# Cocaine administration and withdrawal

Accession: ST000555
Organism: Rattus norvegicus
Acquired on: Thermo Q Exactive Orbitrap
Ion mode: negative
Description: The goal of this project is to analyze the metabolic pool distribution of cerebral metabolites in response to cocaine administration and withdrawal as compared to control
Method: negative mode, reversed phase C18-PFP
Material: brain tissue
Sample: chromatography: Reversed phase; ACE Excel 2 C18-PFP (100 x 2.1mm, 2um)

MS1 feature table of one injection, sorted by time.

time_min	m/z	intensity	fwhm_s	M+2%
5.10	209.2	2.0e4	2	-
5.10	479.3	1.4e4	3	-
5.10	334.5	1.2e4	4	-
5.10	412.2	1.2e4	3	-
5.10	810.5	1.1e4	3	-
5.10	440.5	6.1e3	4	-
5.10	962.1	6.1e3	5	-
5.11	265.2	3.0e4	2	-
5.11	382.3	8.6e3	3	-
5.11	367.3	8.1e3	4	-
5.11	902.0	7.0e3	5	-
5.11	938.0	6.9e3	5	-
5.11	838.7	6.5e3	3	-
5.11	488.4	6.1e3	9	-
5.11	740.1	1.1e4	3	-
5.11	461.1	1.0e4	3	-
5.11	420.6	9.7e3	3	-
5.11	294.2	8.8e3	6	-
5.11	387.3	7.6e3	3	-
5.11	806.8	6.3e3	5	-
5.12	301.0	2.5e4	3	-
5.12	432.2	1.2e4	2	-
5.12	973.0	9.9e3	2	-
5.12	287.1	9.5e3	3	-
5.12	900.3	8.6e3	3	-
5.12	487.3	7.7e3	5	-
5.12	426.3	7.3e3	3	-
5.12	264.5	6.6e3	7	-
5.12	394.1	6.5e3	10	-
5.12	372.2	6.3e3	13	-
5.12	586.6	6.0e3	2	-
5.13	329.2	2.6e4	2	-
5.13	463.2	2.2e4	2	-
5.13	337.2	2.0e4	3	-
5.13	703.2	1.1e4	3	-
5.13	302.2	1.0e4	2	-
5.13	421.3	9.7e3	5	-
5.13	462.5	8.1e3	3	-
5.13	889.0	6.6e3	7	-
5.13	495.4	6.4e3	4	-
5.13	997.5	5.7e3	3	-
5.13	498.4	2.2e4	2	-
5.13	233.2	1.2e4	2	-
5.13	764.6	1.0e4	6	-
5.13	361.5	9.9e3	3	-
5.13	362.3	8.4e3	3	-
5.13	725.3	7.4e3	3	-
5.13	633.2	5.9e3	3	-
5.13	809.8	5.8e3	5	-
5.14	290.1	2.8e4	2	-
5.14	679.3	2.6e4	4	-
5.14	701.1	1.6e4	2	-
5.14	288.1	1.2e4	2	-
5.14	492.9	1.0e4	3	-
5.14	957.5	8.4e3	2	-
5.14	741.9	7.9e3	3	-
5.14	755.1	5.7e3	6	-
5.14	354.2	5.7e3	5	-
5.15	304.2	3.4e4	2	-
5.15	448.5	3.1e4	1	-
5.15	740.5	1.8e4	2	-
5.15	449.4	1.7e4	2	-
5.15	416.3	1.3e4	2	-
5.15	688.7	1.3e4	3	-
5.15	479.3	1.3e4	2	-
5.15	733.1	1.1e4	2	-
5.15	113.0	1.1e4	40	-
5.15	722.6	9.7e3	2	-
5.15	775.2	7.8e3	4	-
5.15	777.0	7.8e3	3	-
5.15	460.5	7.6e3	5	-
5.15	481.4	6.8e3	6	-
5.15	336.3	6.8e3	9	-
5.15	457.4	3.9e4	2	-
5.15	402.2	3.0e4	3	-
5.15	475.1	2.1e4	3	-
5.15	458.5	2.0e4	2	-
5.15	305.2	1.7e4	3	-
5.15	514.1	1.2e4	2	-
5.15	784.4	9.9e3	2	-
5.15	440.4	9.3e3	2	-
5.15	450.6	8.7e3	5	-
5.15	749.5	8.0e3	3	-
5.15	437.0	7.9e3	4	-
5.15	473.4	6.3e3	9	-
5.16	470.4	1.6e4	2	-
5.16	515.2	1.6e4	2	-
5.16	389.0	1.4e4	2	-
5.16	476.1	1.3e4	2	-
5.16	857.3	1.1e4	6	-
5.16	541.1	1.1e4	2	-
5.16	611.3	8.4e3	6	-
5.16	843.5	8.1e3	2	-
5.16	805.2	7.6e3	3	-
5.16	581.1	6.6e3	2	-
5.16	181.1	6.0e3	7	-
5.16	968.8	5.7e3	5	-
5.17	359.1	2.2e4	8	-
5.17	471.9	1.8e4	2	-
5.17	320.3	1.8e4	3	-
